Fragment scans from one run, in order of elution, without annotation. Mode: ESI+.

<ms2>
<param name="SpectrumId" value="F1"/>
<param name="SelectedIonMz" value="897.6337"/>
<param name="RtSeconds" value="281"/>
<x>239.094 257.106 258.108 269.106 275.115 307.157 325.168 326.169 331.184 343.177 507.300 611.382 612.387 615.358</x>
<rel_int>76 61 13 12 33 65 63 16 24 47 39 100 32 15</rel_int>
</ms2>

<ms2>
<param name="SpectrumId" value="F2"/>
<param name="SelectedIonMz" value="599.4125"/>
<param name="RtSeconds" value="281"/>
<x>121.063 194.127 235.131 236.133 291.194 292.192 309.203 310.207 311.211 312.165 313.175 314.178 331.185 360.232</x>
<rel_int>3 5 21 15 4 3 100 89 27 3 56 14 3 5</rel_int>
</ms2>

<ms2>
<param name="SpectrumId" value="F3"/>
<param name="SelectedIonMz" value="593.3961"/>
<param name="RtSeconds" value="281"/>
<x>121.063 235.130 236.134 239.095 307.156 309.204 310.207 325.168</x>
<rel_int>3 24 5 3 2 100 17 4</rel_int>
</ms2>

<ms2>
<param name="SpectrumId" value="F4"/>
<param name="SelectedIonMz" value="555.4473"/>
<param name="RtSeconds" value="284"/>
<x>149.136 183.136 209.157 223.128 251.198 267.194 269.209 289.177 291.192 291.324 435.357 458.255 468.210 521.432</x>
<rel_int>10 10 11 9 28 11 17 12 100 9 10 9 10 11</rel_int>
</ms2>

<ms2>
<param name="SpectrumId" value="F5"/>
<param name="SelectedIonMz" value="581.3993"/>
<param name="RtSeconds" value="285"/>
<x>151.074 165.026 182.064 185.057 186.081 194.128 222.009 291.192 292.195 293.201 294.196 309.205 313.172 331.136</x>
<rel_int>6 6 6 6 5 5 6 95 100 31 8 11 32 6</rel_int>
</ms2>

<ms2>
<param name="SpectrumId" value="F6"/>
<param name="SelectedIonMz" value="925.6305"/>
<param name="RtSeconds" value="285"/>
<x>233.110 245.114 257.109 313.174 331.185 332.186 353.167 639.381 640.383 641.391 789.985 922.010 923.018 924.018</x>
<rel_int>15 19 22 24 34 12 43 100 38 12 12 73 31 14</rel_int>
</ms2>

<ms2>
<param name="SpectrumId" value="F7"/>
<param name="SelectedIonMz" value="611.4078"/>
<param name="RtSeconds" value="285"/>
<x>209.084 211.065 227.094 229.075 239.095 257.106 258.109 275.112 276.122 307.156 308.160 325.168 326.172 343.178</x>
<rel_int>15 12 13 14 63 100 10 47 14 55 22 79 15 36</rel_int>
</ms2>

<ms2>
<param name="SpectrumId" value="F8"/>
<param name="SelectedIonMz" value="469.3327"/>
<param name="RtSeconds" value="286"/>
<x>109.100 183.139 184.137 201.145 213.108 233.186 251.200 252.208 253.214 267.197 269.212 404.227 433.336 453.347</x>
<rel_int>43 36 32 32 68 35 100 36 59 38 68 31 36 38</rel_int>
</ms2>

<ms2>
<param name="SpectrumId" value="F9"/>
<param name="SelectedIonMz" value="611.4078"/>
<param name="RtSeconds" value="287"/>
<x>211.065 227.095 229.074 239.095 240.098 247.086 257.106 258.107 275.115 307.158 325.167 326.170 343.178 344.179</x>
<rel_int>11 9 16 49 13 9 54 17 40 71 100 17 61 8</rel_int>
</ms2>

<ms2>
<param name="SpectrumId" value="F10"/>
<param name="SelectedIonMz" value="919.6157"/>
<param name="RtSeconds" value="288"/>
<x>213.108 261.115 291.193 313.171 331.189 433.182 461.228 501.250 529.284 530.285 633.366 634.368 635.368 639.383</x>
<rel_int>23 21 30 48 55 30 24 23 38 22 100 44 26 65</rel_int>
</ms2>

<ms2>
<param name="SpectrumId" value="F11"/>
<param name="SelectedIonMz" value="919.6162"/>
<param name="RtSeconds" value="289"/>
<x>313.176 329.144 347.154 461.214 501.248 519.243 529.278 547.296 553.338 597.347 633.369 634.362 639.378 790.006</x>
<rel_int>19 25 35 20 28 22 34 20 29 29 100 41 62 29</rel_int>
</ms2>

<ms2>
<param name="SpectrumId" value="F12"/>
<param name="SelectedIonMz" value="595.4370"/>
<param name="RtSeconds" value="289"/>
<x>149.093 235.130 236.132 309.204 310.207 360.236</x>
<rel_int>3 29 5 100 15 3</rel_int>
</ms2>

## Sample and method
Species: Cyanobacteria
Acquired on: maXis
Preparation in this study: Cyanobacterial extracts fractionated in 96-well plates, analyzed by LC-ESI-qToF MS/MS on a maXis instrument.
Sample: method: LC-ESI-qToF MS/MS, maXis
Dataset: Cyanobacteria
